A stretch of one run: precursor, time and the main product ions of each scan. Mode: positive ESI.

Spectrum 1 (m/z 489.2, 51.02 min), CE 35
ProductMz;INTENSITY
242.6;779
254.5;859
255.1;479
272.3;586
273.0;1812
291.0;808
308.5;3708
309.1;6460
326.7;414
453.3;702
469.5;605
470.7;10000
471.7;602

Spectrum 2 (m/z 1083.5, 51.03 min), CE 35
ProductMz;INTENSITY
801.3;10000

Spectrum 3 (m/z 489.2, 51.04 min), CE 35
ProductMz;INTENSITY
255.1;468
272.8;2817
308.3;920
309.0;6475
327.1;707
470.1;1365
470.8;10000

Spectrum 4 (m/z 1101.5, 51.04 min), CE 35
ProductMz;INTENSITY
360.7;6064
790.0;4065
814.5;7148
956.7;2517
957.9;6890
1071.2;10000
1085.0;2487

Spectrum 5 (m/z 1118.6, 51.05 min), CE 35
ProductMz;INTENSITY
467.1;2484
468.3;6572
612.7;3223
808.9;3369
819.0;5977
947.4;1821
1094.0;10000
1100.6;7197

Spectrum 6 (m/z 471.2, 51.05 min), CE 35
ProductMz;INTENSITY
255.0;833
271.1;1059
272.8;2336
290.4;1084
308.3;4358
309.1;10000
324.8;2144
417.1;909
425.2;931
427.3;1547
434.3;1742
435.3;1987
452.2;7944
453.3;5928

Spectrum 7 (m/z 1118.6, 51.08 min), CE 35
ProductMz;INTENSITY
652.7;10000

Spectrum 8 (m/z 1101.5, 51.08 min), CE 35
ProductMz;INTENSITY
380.0;2642
468.0;903
506.4;7812
564.4;4072
675.5;4348
792.6;1008
813.2;7021
957.4;10000
1059.3;1823

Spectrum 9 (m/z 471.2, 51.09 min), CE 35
ProductMz;INTENSITY
254.3;853
271.1;986
272.5;2627
289.3;771
306.1;1263
307.3;779
308.8;7695
325.0;1086
409.3;812
425.3;1777
434.3;1381
435.0;1095
452.2;10000
453.3;3381

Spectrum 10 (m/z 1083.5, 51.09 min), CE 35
ProductMz;INTENSITY
1040.4;10000

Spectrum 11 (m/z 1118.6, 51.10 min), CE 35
ProductMz;INTENSITY
517.3;10000
913.8;3796

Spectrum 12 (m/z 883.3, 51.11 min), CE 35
ProductMz;INTENSITY
472.7;5039
627.4;2242
839.6;3279
847.6;2238
855.5;7500
865.1;3335
883.5;10000

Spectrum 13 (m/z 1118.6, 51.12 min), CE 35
ProductMz;INTENSITY
972.3;10000

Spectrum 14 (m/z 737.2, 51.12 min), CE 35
ProductMz;INTENSITY
222.9;2223
301.4;2056
432.1;3660
495.2;2249
555.4;2561
570.4;6606
571.4;4348
574.3;2615
575.5;10000
605.3;2886
606.2;6753
635.4;2219
682.7;2053
692.2;2510

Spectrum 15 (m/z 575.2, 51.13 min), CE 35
ProductMz;INTENSITY
196.2;1483
201.3;1687
241.6;2091
255.0;1731
269.3;1718
282.9;1368
323.1;2229
394.8;2220
428.8;1318
538.8;1539
539.4;2600
548.3;1570
556.2;6343
557.2;10000

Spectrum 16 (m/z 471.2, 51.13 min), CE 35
ProductMz;INTENSITY
146.9;1370
162.9;1071
254.9;1327
272.3;1610
273.0;1801
308.4;1819
309.1;10000
325.0;928
417.2;1838
425.3;2145
434.5;1344
452.3;5034
453.1;5918
454.7;878

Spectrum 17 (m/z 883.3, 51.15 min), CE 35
ProductMz;INTENSITY
317.2;5322
416.5;5327
525.6;10000
667.2;2922
855.5;7305
883.4;5596

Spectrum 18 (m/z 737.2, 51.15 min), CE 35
ProductMz;INTENSITY
304.3;3232
464.4;1897
539.6;2018
556.3;1895
575.4;10000
582.3;6709
605.6;1893
606.4;2102
659.0;1791
673.3;1483
689.3;1680
693.8;4070
718.3;3765
719.6;2063

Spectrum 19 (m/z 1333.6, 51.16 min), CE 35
ProductMz;INTENSITY
1303.5;3433
1316.8;10000

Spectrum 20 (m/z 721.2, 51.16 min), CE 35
ProductMz;INTENSITY
268.9;5317
298.1;5405
302.2;4756
379.2;6523
431.3;9082
540.5;5576
543.5;7378
552.9;5430
558.3;4888
635.4;6465
648.1;7695
676.1;10000
677.5;6226
694.7;6455

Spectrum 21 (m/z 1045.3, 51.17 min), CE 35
ProductMz;INTENSITY
676.5;9170
817.8;10000

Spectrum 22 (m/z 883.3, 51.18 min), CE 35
ProductMz;INTENSITY
297.2;3003
342.2;3721
391.2;4470
437.0;2705
467.7;3103
504.1;4949
539.3;3103
539.9;5063
616.0;3320
721.7;2788
787.1;4863
847.3;7388
864.8;10000
866.3;3730

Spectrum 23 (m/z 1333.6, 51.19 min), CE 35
ProductMz;INTENSITY
1049.5;9980
1333.9;10000

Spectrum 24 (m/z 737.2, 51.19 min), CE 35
ProductMz;INTENSITY
265.0;2593
323.2;2629
339.2;1719
386.1;1996
429.1;4644
468.3;1505
575.4;2861
597.7;3391
633.8;3369
680.3;2023
700.4;4241
701.4;1432
704.3;10000
719.4;2181

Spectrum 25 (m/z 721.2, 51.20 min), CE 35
ProductMz;INTENSITY
254.9;4072
359.1;2864
411.4;4033
432.4;2014
514.8;5176
539.5;3179
541.8;4456
574.8;3159
599.2;5591
601.3;5400
674.6;2725
676.6;3481
702.5;4045
721.4;10000

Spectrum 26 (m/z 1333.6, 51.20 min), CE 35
ProductMz;INTENSITY
844.7;8091
1258.5;10000
1316.6;2964

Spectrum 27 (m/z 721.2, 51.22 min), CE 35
ProductMz;INTENSITY
223.3;3069
283.1;3960
341.1;1674
351.4;1183
377.3;3772
462.5;1182
485.7;2168
541.2;10000
559.2;6001
575.1;4817
589.3;3770
603.0;1395
608.2;1115
667.2;2725

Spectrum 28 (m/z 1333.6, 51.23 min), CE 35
ProductMz;INTENSITY
738.2;7437
827.8;10000
1187.6;5718

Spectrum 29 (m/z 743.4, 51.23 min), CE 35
ProductMz;INTENSITY
266.1;5200
271.3;7642
339.5;3416
341.5;3633
369.4;4946
381.3;3333
399.5;5781
580.2;3616
581.4;4937
597.2;10000
663.1;4478
699.3;4336
724.6;6172
725.3;6860

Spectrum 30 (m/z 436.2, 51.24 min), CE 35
ProductMz;INTENSITY
135.0;984
153.0;1938
188.1;1216
248.9;639
276.9;474
290.1;1095
382.4;479
383.2;2957
399.3;821
400.4;2219
401.0;10000
417.3;1186
418.3;3352
419.0;3369

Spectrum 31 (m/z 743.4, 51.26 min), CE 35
ProductMz;INTENSITY
269.2;4163
271.0;4910
273.5;5259
289.2;4370
313.5;5220
399.3;7266
417.4;10000
435.3;4622
545.3;4377
579.6;4045
597.0;9131
691.4;3743
699.5;3711
725.3;7842

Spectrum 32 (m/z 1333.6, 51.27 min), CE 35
ProductMz;INTENSITY
777.1;5000
898.5;9292
1052.9;8916
1171.7;10000

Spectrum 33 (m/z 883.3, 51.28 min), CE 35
ProductMz;INTENSITY
259.7;1278
350.9;1052
541.5;4614
550.4;1283
559.5;8101
567.2;2367
614.4;2551
619.5;1882
703.4;3396
719.6;1127
721.7;10000
731.5;2966
794.2;1222
883.5;1495

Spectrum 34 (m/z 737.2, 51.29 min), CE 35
ProductMz;INTENSITY
377.0;4824
395.3;6851
396.2;2661
410.7;2837
449.7;2231
468.3;8140
521.9;2122
558.4;2274
574.7;4041
576.0;10000
591.1;4109
684.6;2125
719.5;4297
720.4;3806

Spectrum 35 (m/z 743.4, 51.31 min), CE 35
ProductMz;INTENSITY
237.1;1992
239.1;1801
270.3;2493
271.2;2554
281.2;4771
289.3;4392
399.2;4587
417.2;10000
449.0;2815
579.5;2529
581.1;3962
597.3;6260
607.6;1719
689.4;4165

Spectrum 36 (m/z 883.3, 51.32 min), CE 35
ProductMz;INTENSITY
345.4;1138
395.5;1109
487.1;1273
522.0;1580
541.3;10000
542.1;3306
559.6;6855
628.8;1383
703.4;1364
721.6;7573
722.6;1221
745.5;1199
847.2;1521
847.8;1224

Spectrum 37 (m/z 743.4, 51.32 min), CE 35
ProductMz;INTENSITY
271.1;2224
364.0;1093
382.3;955
400.1;2378
417.2;1896
418.4;941
433.3;1362
451.3;1315
452.2;3774
516.3;807
564.2;947
580.4;1259
598.2;10000
726.0;1965

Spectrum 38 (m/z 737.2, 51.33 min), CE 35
ProductMz;INTENSITY
236.9;1879
304.2;1285
377.0;1694
394.6;1897
450.3;4355
468.3;10000
539.7;1461
543.6;1359
557.4;1379
575.6;3542
576.4;3274
592.2;1385
703.1;1296
720.2;2152

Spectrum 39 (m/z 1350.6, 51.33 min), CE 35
ProductMz;INTENSITY
418.2;2052
445.3;1477
469.4;986
753.6;3091
759.2;2472
900.4;1481
914.3;1411
915.5;1141
1057.7;1688
1067.8;1694
1203.6;10000
1204.8;2115
1304.5;3037
1331.8;1479

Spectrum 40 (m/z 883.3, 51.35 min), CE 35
ProductMz;INTENSITY
325.5;1719
365.3;1416
393.5;1512
417.6;2059
541.3;6548
559.5;4202
613.3;1167
685.7;1454
703.6;5093
721.6;10000
839.3;1196
847.7;2355
866.1;1620
883.7;2859

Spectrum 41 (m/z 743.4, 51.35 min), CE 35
ProductMz;INTENSITY
270.9;803
273.1;1296
317.3;729
418.3;1467
434.4;917
436.1;2817
451.4;814
452.4;1506
564.1;1414
580.5;1000
582.5;1266
596.6;1334
597.6;4255
598.4;10000

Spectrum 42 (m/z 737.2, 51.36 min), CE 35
ProductMz;INTENSITY
309.1;3135
358.9;6714
377.1;3254
395.1;8403
396.0;2834
404.2;2961
411.1;2231
413.1;5957
468.2;10000
557.5;7617
576.4;9219
693.4;2861
720.3;6719
737.5;3936

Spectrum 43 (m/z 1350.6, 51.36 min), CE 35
ProductMz;INTENSITY
594.2;3528
717.6;5361
861.3;3586
899.6;2822
915.5;4529
1044.8;3904
1061.5;5645
1068.7;3154
1203.7;10000
1204.5;2961
1287.9;2866
1291.7;7363
1331.5;8032
1332.8;4287

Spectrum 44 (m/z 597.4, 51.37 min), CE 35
ProductMz;INTENSITY
257.4;1403
271.1;2445
273.1;995
289.4;1727
291.2;1373
397.4;1149
417.1;3005
433.4;2365
435.1;1581
451.1;10000
489.0;1289
525.4;1278
553.3;2057
579.4;4824

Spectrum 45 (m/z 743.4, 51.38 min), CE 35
ProductMz;INTENSITY
271.2;1532
272.2;1641
293.2;2054
326.2;1388
382.4;1649
399.2;3347
420.4;1348
452.1;7085
526.9;1265
564.3;1979
582.2;2622
597.7;4397
598.3;10000
726.8;3555

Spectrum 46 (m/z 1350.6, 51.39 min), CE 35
ProductMz;INTENSITY
452.0;10000
453.5;2076
468.2;1020
735.6;5894
759.3;4861
898.6;1998
921.6;2500
1046.2;1792
1077.2;9395
1203.3;7866
1331.8;797

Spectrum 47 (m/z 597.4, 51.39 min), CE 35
ProductMz;INTENSITY
271.1;1505
289.4;1294
331.0;746
381.4;608
397.2;652
399.5;1327
415.2;974
417.2;786
433.6;996
435.1;865
451.2;10000
543.3;656
561.4;1176
579.4;1804

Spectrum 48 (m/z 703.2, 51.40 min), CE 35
ProductMz;INTENSITY
229.1;3599
293.1;7910
315.1;3958
353.1;3313
359.2;8486
376.8;3857
395.1;8594
540.9;5195
541.6;8838
567.3;3850
649.1;5093
650.0;5103
667.2;5361
685.5;10000

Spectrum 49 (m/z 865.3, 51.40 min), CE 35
ProductMz;INTENSITY
359.1;2886
431.3;3457
504.8;2834
521.2;3179
529.2;3152
557.5;7065
576.1;4304
701.5;5815
703.3;2957
718.1;5234
721.6;2964
820.7;10000
846.4;7017
847.1;5928

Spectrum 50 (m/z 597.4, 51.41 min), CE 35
ProductMz;INTENSITY
271.1;3621
289.2;1299
337.2;1298
363.2;1831
381.5;967
397.3;1908
399.3;2183
417.4;2018
433.1;2925
435.4;2285
451.2;10000
553.2;1440
561.3;1120
579.4;1702

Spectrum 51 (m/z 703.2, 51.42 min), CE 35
ProductMz;INTENSITY
231.0;5371
253.2;4304
347.3;4553
349.6;4346
359.3;6533
395.1;7656
539.5;4319
540.8;4375
541.5;10000
556.5;3118
619.4;3572
633.6;3245
684.8;4087
685.7;4783

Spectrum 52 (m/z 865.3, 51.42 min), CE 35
ProductMz;INTENSITY
353.0;5020
413.4;10000
414.1;9688
415.0;3665
504.7;5337
539.2;5571
583.8;2925
631.0;4514
703.4;3708
719.3;3367
724.8;3218
846.4;6904
847.3;8608
864.9;3247

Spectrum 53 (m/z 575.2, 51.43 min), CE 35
ProductMz;INTENSITY
205.3;3479
231.3;1301
241.0;1300
248.7;1193
289.1;3362
299.1;7817
306.1;2856
396.2;1193
412.3;10000
423.2;867
451.2;1757
531.5;3970
540.4;1521
557.8;1198

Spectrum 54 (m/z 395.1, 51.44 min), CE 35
ProductMz;INTENSITY
212.9;689
237.1;1246
249.1;828
253.2;573
255.0;797
275.1;981
294.4;543
315.1;6372
317.2;487
333.2;483
340.9;2766
349.4;798
359.1;5889
376.8;10000

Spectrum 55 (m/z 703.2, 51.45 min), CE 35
ProductMz;INTENSITY
238.9;1953
251.2;2622
293.1;5732
375.4;1960
376.9;3296
391.3;2103
395.1;10000
455.2;3977
540.7;9033
541.4;3452
557.4;7837
622.0;2683
667.0;2825
685.6;9658

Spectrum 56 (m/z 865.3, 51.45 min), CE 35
ProductMz;INTENSITY
268.3;2198
337.3;3542
351.9;2947
414.1;10000
415.6;3125
448.0;3882
454.8;2438
540.8;6309
576.4;6470
649.3;2319
671.5;2448
719.5;2898
846.7;6479
847.4;5542

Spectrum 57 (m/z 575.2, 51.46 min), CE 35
ProductMz;INTENSITY
189.8;4055
297.1;5337
317.4;5083
324.4;4192
335.3;2737
378.2;10000
430.1;4395
481.6;6045
522.6;6001

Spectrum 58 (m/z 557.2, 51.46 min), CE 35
ProductMz;INTENSITY
184.5;2812
201.0;6499
208.9;7363
227.2;3252
349.6;3745
392.6;5220
403.3;3472
410.3;7764
411.3;10000
433.5;7568
438.6;4368
457.0;6963
503.2;8164
539.2;8657

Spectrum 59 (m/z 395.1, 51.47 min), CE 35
ProductMz;INTENSITY
126.9;1346
172.9;544
191.1;643
212.9;529
230.8;2074
237.2;1251
248.8;2456
255.0;1064
315.1;10000
333.1;818
340.7;723
358.8;4475
376.6;4189
377.2;6572

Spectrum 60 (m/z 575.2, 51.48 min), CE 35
ProductMz;INTENSITY
359.1;2144
365.3;5532
375.2;2539
393.0;2703
394.8;10000
401.4;3030
403.9;2321
410.5;5273
413.2;4011
429.3;3152
516.4;1962
531.4;2080
538.5;3752
556.7;3794

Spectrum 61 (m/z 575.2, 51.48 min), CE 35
ProductMz;INTENSITY
203.2;4187
237.1;3110
253.6;1853
257.2;1829
276.3;1613
281.4;4719
296.4;2932
303.4;3972
374.8;1422
377.1;4404
447.4;1626
487.4;1620
533.7;3000
558.0;10000

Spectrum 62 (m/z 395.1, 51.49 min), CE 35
ProductMz;INTENSITY
126.9;560
213.0;837
230.9;1387
237.0;1350
248.9;883
254.9;711
275.0;1016
315.0;10000
333.1;1423
341.0;1114
359.0;5068
376.9;8496

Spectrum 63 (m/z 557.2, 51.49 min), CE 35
ProductMz;INTENSITY
287.3;4902
299.6;4907
341.1;4082
358.9;2351
410.9;2883
417.2;4390
429.2;4272
447.3;5537
470.6;2883
479.8;7563
512.2;3506
521.0;2893
528.5;7163
539.2;10000

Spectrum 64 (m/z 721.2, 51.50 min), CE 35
ProductMz;INTENSITY
213.4;1503
265.2;1166
324.6;1223
343.4;1589
459.6;2065
541.4;6675
542.6;10000
546.3;1498
557.7;1658
559.7;5400
560.6;6733
626.6;1421
703.3;1500
704.6;1368

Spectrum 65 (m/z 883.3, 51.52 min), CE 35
ProductMz;INTENSITY
412.6;2296
419.4;2524
523.5;2544
541.7;10000
564.8;2927
702.5;2607
703.6;4473
721.5;5562
804.2;2328
807.3;4065
839.0;9048
864.4;4609
867.4;7529
883.3;6558

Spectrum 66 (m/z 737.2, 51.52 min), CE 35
ProductMz;INTENSITY
237.1;4248
255.2;2729
347.3;2466
359.0;3665
394.7;8340
398.3;3767
412.9;4048
426.8;3838
575.0;9019
649.6;2822
665.1;10000
671.1;2720
719.7;4724
726.1;4148

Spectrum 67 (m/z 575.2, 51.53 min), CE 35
ProductMz;INTENSITY
317.3;5430
341.4;3811
344.3;2656
358.5;3228
392.9;2230
395.2;4836
402.4;6562
429.5;4685
458.4;3230
487.6;6680
521.6;3950
539.0;10000
556.3;3235
556.9;2808

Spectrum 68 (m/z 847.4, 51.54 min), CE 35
ProductMz;INTENSITY
291.1;2262
293.1;528
300.1;1577
413.2;3550
474.1;1010
500.1;712
602.2;993
619.2;2944
628.4;1356
723.3;638
734.3;2556
741.3;10000
811.4;946
829.4;2396

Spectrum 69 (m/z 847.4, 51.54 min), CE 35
ProductMz;INTENSITY
291.1;2625
300.1;1901
413.2;4868
500.1;1141
602.2;1323
619.2;3572
620.3;1306
628.3;1261
734.3;2603
735.3;1257
741.3;10000
742.3;4231
829.3;2468
830.4;1437

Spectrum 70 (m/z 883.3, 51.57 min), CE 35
ProductMz;INTENSITY
410.7;3364
445.0;2827
503.0;2474
504.2;2404
565.3;3721
590.6;2781
676.3;3462
702.9;2360
725.3;3972
736.2;6113
821.5;10000
822.6;6758
850.6;3188
865.3;4980

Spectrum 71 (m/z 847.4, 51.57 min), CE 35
ProductMz;INTENSITY
291.1;2014
300.1;1467
413.2;3433
474.2;844
500.1;795
501.3;805
602.2;739
619.2;2957
628.3;1482
637.2;699
734.3;2360
741.3;10000
811.4;870
829.4;2244

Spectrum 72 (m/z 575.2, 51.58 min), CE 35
ProductMz;INTENSITY
175.0;2480
279.6;4224
313.3;5054
350.2;5991
365.4;2479
374.9;4607
382.3;2844
393.4;2656
394.9;7148
411.1;10000
414.3;3025
435.6;2578
538.6;2664
547.7;3855

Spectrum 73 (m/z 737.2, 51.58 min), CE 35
ProductMz;INTENSITY
239.2;2859
253.2;4487
290.1;2430
393.2;2385
419.5;4360
468.0;3174
475.5;4468
539.4;3701
557.4;10000
585.3;2656
591.6;4670
631.2;2739
680.4;4392
718.8;2277

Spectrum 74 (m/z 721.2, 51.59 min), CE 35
ProductMz;INTENSITY
284.5;1521
341.4;4104
376.1;2386
378.4;1404
395.0;3547
403.5;2695
456.2;5654
541.5;7896
556.1;9966
574.9;2588
575.5;3757
702.5;2808
721.6;10000

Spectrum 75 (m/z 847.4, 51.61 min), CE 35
ProductMz;INTENSITY
291.0;2404
300.2;1626
413.2;3464
474.2;937
500.1;819
501.2;696
602.2;874
619.2;3000
628.3;1575
637.2;764
734.3;2186
741.3;10000
811.3;751
829.4;1925

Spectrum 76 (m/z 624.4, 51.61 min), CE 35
ProductMz;INTENSITY
304.3;747
306.1;10000
606.4;561

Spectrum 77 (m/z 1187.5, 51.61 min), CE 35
ProductMz;INTENSITY
861.8;7642
863.5;2788
1025.4;2327
1041.9;8193
1142.7;3291
1143.7;10000

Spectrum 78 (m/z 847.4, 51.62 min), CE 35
ProductMz;INTENSITY
291.1;2549
300.2;1696
413.2;4121
500.1;1056
501.3;979
602.1;978
619.2;3145
620.3;1411
628.3;1055
734.3;2383
741.3;10000
742.3;4722
829.4;2510
830.4;1240

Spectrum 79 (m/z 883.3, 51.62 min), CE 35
ProductMz;INTENSITY
411.1;2765
440.5;2655
454.4;4308
541.1;7771
565.4;4665
627.6;4084
701.1;4612
721.5;2949
736.3;3002
790.3;2788
856.9;3274
864.6;8183
865.4;3128
871.1;10000

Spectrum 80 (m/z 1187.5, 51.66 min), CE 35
ProductMz;INTENSITY
483.2;3671
557.3;2333
573.4;10000
594.6;2664
738.6;2832
756.3;2525
904.7;3343
907.4;4520
1025.2;5524
1085.9;5243
1125.3;3665
1140.4;4233
1143.6;3671

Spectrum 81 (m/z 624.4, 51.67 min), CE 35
ProductMz;INTENSITY
304.3;820
306.1;10000
606.4;753

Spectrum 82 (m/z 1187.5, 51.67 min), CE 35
ProductMz;INTENSITY
441.9;5088
469.4;6621
615.3;5630
716.4;7886
740.5;4373
938.3;6362
983.2;7373
1007.8;5645
1041.6;6665
1129.5;10000
1169.4;9180
1187.6;5591

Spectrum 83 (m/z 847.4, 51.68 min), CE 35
ProductMz;INTENSITY
291.1;2510
300.1;2100
413.2;4775
474.2;1151
602.2;1234
619.2;3225
620.2;1533
628.3;1212
734.3;2646
735.3;1201
741.3;10000
742.3;4148
829.3;2505
830.4;1139

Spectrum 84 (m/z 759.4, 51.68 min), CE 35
ProductMz;INTENSITY
271.3;857
353.1;1002
398.5;921
417.2;1738
433.0;2625
451.3;850
543.3;908
597.5;1183
614.3;1092
715.1;10000
715.8;1672
723.6;806
741.4;926
742.3;1531

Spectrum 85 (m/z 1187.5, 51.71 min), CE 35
ProductMz;INTENSITY
397.6;4529
630.4;10000
716.5;1718
719.5;4060
732.5;3125
905.0;6641
1022.3;7393
1040.3;3132
1041.2;2644
1117.8;4832
1168.7;4844
1169.7;3123

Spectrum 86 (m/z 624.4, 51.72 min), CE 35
ProductMz;INTENSITY
288.2;435
304.2;717
306.1;10000
606.4;660

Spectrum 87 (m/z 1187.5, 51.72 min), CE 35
ProductMz;INTENSITY
425.4;1790
509.3;2686
855.0;1793
901.5;1919
972.3;2683
988.5;1533
1007.9;10000
1025.5;1920
1033.1;4109
1041.9;2188
1187.8;3201

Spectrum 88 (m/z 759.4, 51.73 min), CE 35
ProductMz;INTENSITY
269.3;2051
290.9;1342
429.2;1125
433.2;2563
451.1;1180
527.4;2964
529.2;1404
561.6;1146
579.4;1940
597.6;1748
613.3;2246
673.3;1516
700.3;2217
715.1;10000

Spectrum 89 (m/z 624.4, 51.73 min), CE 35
ProductMz;INTENSITY
304.2;776
306.1;10000
307.2;3826
607.4;731

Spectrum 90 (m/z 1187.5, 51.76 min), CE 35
ProductMz;INTENSITY
401.2;7573
440.4;10000
445.1;5498
592.4;4585
681.2;2458
888.3;5527
1007.3;8726
1024.5;4568
1025.5;3501
1042.4;8423
1127.8;6768
1144.4;4463
1169.6;4224
1187.7;4570

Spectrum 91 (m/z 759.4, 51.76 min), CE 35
ProductMz;INTENSITY
237.0;1566
271.4;1663
363.5;1573
397.2;1849
433.4;3494
451.2;6689
573.7;1464
579.4;4897
596.6;3445
612.4;1726
613.4;2913
614.3;1702
621.4;2427
715.3;10000

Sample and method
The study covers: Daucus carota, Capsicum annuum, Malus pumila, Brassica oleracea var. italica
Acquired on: LTQ-FT (Thermo Fisher Scientific)
Sample: organism: Capsicum annuum; isolate: KDRI2022_SE62_KP008; tissue: fruit
Project: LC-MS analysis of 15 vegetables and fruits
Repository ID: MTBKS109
